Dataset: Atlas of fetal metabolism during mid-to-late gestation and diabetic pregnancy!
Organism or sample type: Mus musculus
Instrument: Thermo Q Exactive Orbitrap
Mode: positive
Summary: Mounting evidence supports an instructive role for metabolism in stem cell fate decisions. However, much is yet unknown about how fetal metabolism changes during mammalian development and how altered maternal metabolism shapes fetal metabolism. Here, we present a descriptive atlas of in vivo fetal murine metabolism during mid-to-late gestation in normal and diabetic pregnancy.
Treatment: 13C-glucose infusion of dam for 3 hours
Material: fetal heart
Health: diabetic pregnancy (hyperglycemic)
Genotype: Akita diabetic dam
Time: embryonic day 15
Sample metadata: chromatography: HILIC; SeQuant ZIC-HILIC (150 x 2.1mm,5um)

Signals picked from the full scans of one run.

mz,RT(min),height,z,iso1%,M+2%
384.057,8.65,4.4e4,-,-,-
210.061,8.65,2.9e4,-,-,-
312.002,8.65,2.4e4,-,-,-
136.097,8.65,2.3e4,-,-,-
359.096,8.65,2.2e4,-,-,-
192.050,8.65,1.9e4,-,-,-
445.113,8.65,1.9e4,-,-,-
175.083,8.65,1.7e4,-,-,-
642.109,8.65,1.4e4,-,-,-
165.114,8.65,1.4e4,-,-,-
439.211,8.65,1.2e4,-,-,-
392.288,8.65,1.2e4,-,-,-
863.088,8.65,1.2e4,-,-,-
207.125,8.65,1.1e4,-,-,-
300.039,8.70,1.6e5,1,9,-
639.073,8.70,1.4e5,-,-,-
216.015,8.70,1.3e5,-,-,-
630.072,8.70,1.2e5,1,22,-
213.040,8.70,1.1e5,-,-,-
317.065,8.70,1.1e5,-,-,-
195.043,8.70,9.2e4,-,-,-
483.046,8.70,7.1e4,-,-,-
318.049,8.70,6.1e4,-,-,-
260.053,8.70,6.0e4,-,-,-
841.107,8.70,5.8e4,-,-,-
656.098,8.70,5.7e4,-,-,-
315.107,8.70,5.6e4,-,-,-
146.027,8.70,5.3e4,-,-,-
450.019,8.70,4.4e4,-,-,-
536.079,8.70,3.9e4,-,-,-
249.999,8.70,3.9e4,-,-,-
250.057,8.70,3.9e4,-,-,-
146.981,8.70,3.6e4,-,-,-
422.225,8.70,3.3e4,-,-,-
313.176,8.70,3.3e4,-,-,-
348.070,8.70,3.3e4,-,-,-
442.185,8.70,3.3e4,-,-,-
195.017,8.70,3.2e4,-,-,-
268.066,8.70,3.1e4,-,-,-
228.123,8.70,3.1e4,-,-,-
661.055,8.70,3.0e4,-,-,-
342.070,8.70,2.8e4,-,-,-
382.149,8.70,2.7e4,-,-,-
98.985,8.70,2.5e4,-,-,-
533.057,8.70,2.5e4,-,-,-
232.045,8.70,2.2e4,-,-,-
614.109,8.70,1.7e4,-,-,-
652.053,8.70,1.7e4,-,-,-
646.041,8.70,1.6e4,-,-,-
499.113,8.70,1.5e4,-,-,-
171.138,8.70,1.5e4,-,-,-
244.191,8.70,1.5e4,-,-,-
367.113,8.70,1.3e4,-,-,-
228.072,8.70,1.3e4,-,-,-
191.111,8.70,1.2e4,-,-,-
168.066,8.70,1.2e4,-,-,-
615.155,8.75,1.5e5,1,21,-
212.106,8.75,8.5e4,-,-,-
171.005,8.75,7.4e4,-,-,-
323.181,8.75,6.6e4,-,-,-
212.007,8.75,5.5e4,-,-,-
282.028,8.75,5.5e4,-,-,-
188.032,8.75,4.7e4,-,-,-
212.137,8.75,3.8e4,-,-,-
450.128,8.75,3.3e4,-,-,-
212.109,8.75,3.1e4,-,-,-
212.115,8.75,2.9e4,-,-,-
324.059,8.75,2.8e4,-,-,-
138.055,8.75,2.7e4,-,-,-
422.036,8.75,2.5e4,-,-,-
237.996,8.75,2.5e4,-,-,-
90.092,8.75,2.2e4,-,-,-
257.042,8.75,2.2e4,-,-,-
223.092,8.75,1.8e4,-,-,-
404.024,8.75,1.8e4,-,-,-
299.054,8.75,1.8e4,-,-,-
246.134,8.75,1.7e4,-,-,-
639.125,8.75,1.7e4,-,-,-
168.069,8.75,1.6e4,-,-,-
365.207,8.75,1.5e4,-,-,-
272.088,8.75,1.4e4,-,-,-
184.025,8.75,1.4e4,-,-,-
191.066,8.81,1.6e5,-,-,-
262.103,8.81,7.1e4,1,17,-
564.098,8.81,7.0e4,-,-,-
262.069,8.81,3.4e4,-,-,-
290.048,8.81,2.0e4,-,-,-
214.015,8.81,2.0e4,-,-,-
316.162,8.81,1.8e4,-,-,-
169.025,8.81,1.7e4,-,-,-
103.062,8.81,1.7e4,-,-,-
164.092,8.81,1.2e4,-,-,-
200.184,8.81,8.6e3,-,-,-
375.044,8.86,9.8e4,-,-,-
749.108,8.86,9.6e4,1,28,-
296.098,8.86,9.3e4,1,25,-
235.093,8.86,5.4e4,-,-,-
74.097,8.86,5.2e4,-,-,-
413.029,8.86,3.5e4,-,-,-
278.087,8.86,3.2e4,-,-,-
277.139,8.86,2.3e4,-,-,-
184.098,8.86,2.0e4,-,-,-
347.167,8.86,2.0e4,-,-,-
288.129,8.86,1.6e4,-,-,-
463.039,8.86,1.4e4,-,-,-
494.082,8.91,1.4e5,-,-,-
569.056,8.91,7.2e4,-,-,-
382.135,8.91,5.7e4,-,-,-
635.101,8.91,5.5e4,-,-,-
241.049,8.91,5.0e4,-,-,-
516.064,8.91,4.2e4,-,-,-
890.128,8.91,3.9e4,-,-,-
441.058,8.91,3.6e4,-,-,-
315.186,8.91,3.0e4,-,-,-
293.084,8.91,2.7e4,-,-,-
142.031,8.91,2.5e4,-,-,-
582.077,8.91,2.5e4,-,-,-
291.155,8.91,1.6e4,-,-,-
289.162,8.91,1.4e4,-,-,-
469.106,8.91,1.3e4,-,-,-
157.029,8.91,9.4e3,-,-,-
220.004,8.97,1.3e5,-,-,-
325.093,8.97,1.2e5,-,-,-
232.141,8.97,8.4e4,-,-,-
146.165,8.97,7.7e4,-,-,-
327.009,8.97,5.8e4,-,-,-
490.074,8.97,5.0e4,-,-,-
262.027,8.97,3.7e4,-,-,-
422.127,8.97,3.6e4,-,-,-
231.027,8.97,3.6e4,-,-,-
204.135,8.97,3.4e4,-,-,-
382.201,8.97,3.3e4,-,-,-
710.075,8.97,3.1e4,-,-,-
221.000,8.97,3.0e4,-,-,-
468.030,8.97,2.6e4,-,-,-
143.024,8.97,2.6e4,-,-,-
312.132,8.97,2.6e4,-,-,-
431.091,8.97,2.3e4,-,-,-
241.986,8.97,2.3e4,-,-,-
541.165,8.97,2.1e4,-,-,-
156.084,8.97,1.9e4,-,-,-
156.025,8.97,1.9e4,-,-,-
611.233,8.97,1.8e4,-,-,-
234.145,8.97,1.7e4,-,-,-
205.023,8.97,1.5e4,-,-,-
333.169,8.97,1.5e4,-,-,-
245.090,8.97,1.4e4,-,-,-
184.133,8.97,1.1e4,-,-,-
315.159,9.02,1.6e5,-,-,-
349.054,9.02,1.2e5,1,15,-
343.012,9.02,1.2e5,-,-,-
466.021,9.02,9.7e4,-,-,-
295.150,9.02,7.9e4,1,20,-
142.008,9.02,5.9e4,-,-,-
319.161,9.02,5.8e4,-,-,-
185.990,9.02,5.4e4,-,-,-
179.982,9.02,5.1e4,-,-,-
494.134,9.02,5.0e4,-,-,-
142.032,9.02,4.8e4,-,-,-
131.118,9.02,4.7e4,-,-,-
142.022,9.02,4.1e4,-,-,-
364.994,9.02,3.2e4,-,-,-
522.203,9.02,3.1e4,-,-,-
375.096,9.02,2.8e4,-,-,-
137.046,9.02,2.1e4,-,-,-
193.095,9.02,2.1e4,-,-,-
304.161,9.02,2.0e4,-,-,-
261.121,9.02,2.0e4,-,-,-
142.038,9.02,1.7e4,-,-,-
321.002,9.02,1.6e4,-,-,-
262.151,9.02,1.6e4,-,-,-
271.105,9.02,1.2e4,-,-,-
142.018,9.02,1.1e4,-,-,-
166.087,9.02,9.5e3,-,-,-
268.103,9.07,9.3e4,1,11,-
205.035,9.07,5.8e4,-,-,-
221.077,9.07,5.2e4,-,-,-
248.053,9.07,4.2e4,-,-,-
142.046,9.07,4.2e4,-,-,-
290.146,9.07,3.7e4,-,-,-
160.108,9.07,3.6e4,-,-,-
142.003,9.07,1.3e4,-,-,-
394.027,9.07,1.1e4,-,-,-
244.079,9.13,1.5e5,-,-,-
338.076,9.13,8.5e4,-,-,-
383.116,9.13,6.1e4,-,-,-
422.979,9.13,6.0e4,-,-,-
184.024,9.13,5.1e4,-,-,-
219.027,9.13,4.3e4,-,-,-
372.046,9.13,3.7e4,-,-,-
351.187,9.13,3.2e4,-,-,-
248.088,9.13,2.7e4,-,-,-
283.967,9.13,2.7e4,-,-,-
213.016,9.13,2.5e4,-,-,-
321.952,9.13,2.3e4,-,-,-
492.008,9.13,1.5e4,-,-,-
223.075,9.13,1.5e4,-,-,-
217.082,9.13,1.1e4,-,-,-
104.095,9.18,1.1e5,-,-,-
104.135,9.18,7.1e4,-,-,-
